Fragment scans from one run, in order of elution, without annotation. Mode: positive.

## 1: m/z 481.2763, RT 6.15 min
mass/charge:
165.091,155.008,205.121,184.073,177.090,203.104,191.107,166.094,109.099,149.096
Int.:
999,304,201,195,172,144,124,123,78,75

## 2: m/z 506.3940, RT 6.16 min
mass/charge:
104.106,132.101,184.072,105.109,503.365,165.091,451.209,86.091,504.365,187.148
Int.:
999,340,102,88,60,54,31,30,27,22

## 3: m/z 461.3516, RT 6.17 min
mass/charge:
165.091,166.095,149.092,191.105,206.125,205.122,177.089,201.162,203.100,458.329
Int.:
999,185,128,126,123,117,116,115,98,78

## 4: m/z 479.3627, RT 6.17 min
mass/charge:
165.090,205.122,191.105,203.106,166.094,231.135,155.006,149.093,137.131,139.074
Int.:
999,298,200,183,162,129,110,105,103,89

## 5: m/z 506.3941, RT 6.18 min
mass/charge:
104.106,132.101,105.109,133.103,184.073
Int.:
999,280,48,22,17

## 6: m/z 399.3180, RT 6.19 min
mass/charge:
137.058,177.092,191.104,163.073,133.971,147.116,109.100,151.075,115.958,178.096
Int.:
999,451,256,138,95,95,93,91,85,78

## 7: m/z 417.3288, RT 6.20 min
mass/charge:
137.058,177.091,191.105,138.061,163.073,255.209,147.120,178.092,205.118,215.176
Int.:
999,518,339,160,93,82,80,70,67,67

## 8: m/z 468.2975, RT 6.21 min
mass/charge:
327.289,155.010,296.296,328.293,98.983,329.299,173.020,109.101,297.300,95.084
Int.:
999,380,192,170,148,47,47,46,45,36

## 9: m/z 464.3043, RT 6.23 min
mass/charge:
292.299,149.095,189.127,175.110,310.312,293.302,165.087,191.109,293.270,327.286
Int.:
999,250,245,160,148,134,123,99,78,73

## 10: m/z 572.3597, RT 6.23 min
mass/charge:
184.073,104.106,185.076,193.127,554.354,570.439,86.092,302.951,253.107,255.210
Int.:
999,219,123,57,55,54,54,47,45,44

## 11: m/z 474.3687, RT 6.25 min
mass/charge:
104.106,205.159,132.099,189.163,203.181,165.089,121.101,149.096,201.163,187.150
Int.:
999,284,275,222,177,118,107,97,96,83

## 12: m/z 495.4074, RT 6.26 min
mass/charge:
495.414,184.072,455.314,155.011,104.106,337.198,149.060,327.192,107.083,367.163
Int.:
999,364,70,62,59,56,51,46,45,45

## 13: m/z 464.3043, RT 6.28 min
mass/charge:
292.299,310.310,293.304,311.312,155.010,390.275,98.984,446.302,107.084,109.099
Int.:
999,253,198,69,52,39,27,26,22,21

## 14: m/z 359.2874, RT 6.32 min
mass/charge:
135.116,149.130,107.084,109.098,163.149,121.099,177.125,189.164,195.134,359.288
Int.:
999,753,716,647,589,553,379,355,318,266

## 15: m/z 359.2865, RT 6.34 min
mass/charge:
135.116,149.131,121.100,109.100,107.084,93.069,95.084,147.117,123.115,189.162
Int.:
999,755,744,671,646,513,505,327,323,287

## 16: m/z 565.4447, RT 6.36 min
mass/charge:
359.294,341.282,323.272,195.137,149.131,135.116,360.295,163.146,249.184,189.164
Int.:
999,382,343,300,288,285,280,273,262,226

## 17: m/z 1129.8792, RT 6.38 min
mass/charge:
359.294,341.282,360.294,323.273,155.069,195.137,209.151,249.185,342.293,169.125
Int.:
999,265,182,146,123,100,83,81,77,73

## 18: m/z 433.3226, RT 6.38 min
mass/charge:
271.206,253.194,289.218,147.115,273.221,173.131,254.200,161.131,159.113,272.208
Int.:
999,431,328,158,158,143,140,133,131,128

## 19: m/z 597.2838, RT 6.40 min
mass/charge:
227.070,286.145,201.053,312.161,112.074,197.057,169.063,512.208,260.129,287.145
Int.:
999,688,467,360,269,235,209,198,188,170

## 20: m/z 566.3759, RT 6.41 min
mass/charge:
165.090,427.356,166.093,205.120,151.074,191.106,428.361,177.090,179.106,358.287
Int.:
999,130,124,83,45,44,43,35,29,27

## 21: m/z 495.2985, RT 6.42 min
mass/charge:
155.009,98.983,184.072,173.021,353.305,229.047,415.257,109.100,156.011,104.106
Int.:
999,371,101,72,58,51,34,33,31,30

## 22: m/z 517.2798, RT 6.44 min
mass/charge:
176.991,251.031,195.002,425.241,515.336,515.374,165.055,155.008,184.070,104.108
Int.:
999,731,530,237,204,165,87,72,71,69

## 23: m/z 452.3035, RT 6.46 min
mass/charge:
280.299,298.310,281.302,191.107,155.012,137.057,378.280,280.251,434.292,177.089
Int.:
999,230,150,98,94,60,56,51,49,48

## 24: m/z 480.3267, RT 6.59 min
mass/charge:
275.153,257.143,239.132,165.090,293.167,155.009,276.156,98.981,149.096,231.139
Int.:
999,227,157,140,100,93,88,57,51,41

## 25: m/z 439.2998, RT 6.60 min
mass/charge:
275.152,257.143,239.132,276.154,293.165,133.100,161.133,145.097,277.158,135.115
Int.:
999,185,141,140,108,49,43,36,34,32

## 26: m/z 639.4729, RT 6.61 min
mass/charge:
275.154,293.161,276.154,257.142,239.128,353.197,149.095,164.075,258.140,169.092
Int.:
999,163,138,132,116,67,53,52,49,39

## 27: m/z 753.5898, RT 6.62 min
mass/charge:
359.294,360.298,341.283,195.137,249.184,323.274,149.131,263.199,209.153,177.161
Int.:
999,283,164,129,125,125,123,100,92,83

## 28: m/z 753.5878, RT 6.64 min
mass/charge:
359.294,360.297,341.283,195.137,323.273,149.132,163.147,249.185,263.200,209.153
Int.:
999,279,175,125,119,112,98,97,86,79

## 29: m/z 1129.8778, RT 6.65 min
mass/charge:
359.294,360.298,341.283,323.273,342.287,195.137,249.184,361.301,263.200,209.153
Int.:
999,248,137,44,33,33,29,28,27,26

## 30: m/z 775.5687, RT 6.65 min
mass/charge:
399.286,400.290,359.294,360.297,401.292,385.347,433.265,755.524,415.248,195.137
Int.:
999,287,161,57,34,34,32,32,31,24

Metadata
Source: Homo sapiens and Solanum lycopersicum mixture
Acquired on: maXis
Study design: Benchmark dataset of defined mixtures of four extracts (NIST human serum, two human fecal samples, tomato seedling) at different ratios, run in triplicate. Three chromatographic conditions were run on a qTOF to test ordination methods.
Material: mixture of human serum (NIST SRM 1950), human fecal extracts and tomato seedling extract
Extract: 70/30 methanol/water, SPE Oasis HLB
Serum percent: 25
Data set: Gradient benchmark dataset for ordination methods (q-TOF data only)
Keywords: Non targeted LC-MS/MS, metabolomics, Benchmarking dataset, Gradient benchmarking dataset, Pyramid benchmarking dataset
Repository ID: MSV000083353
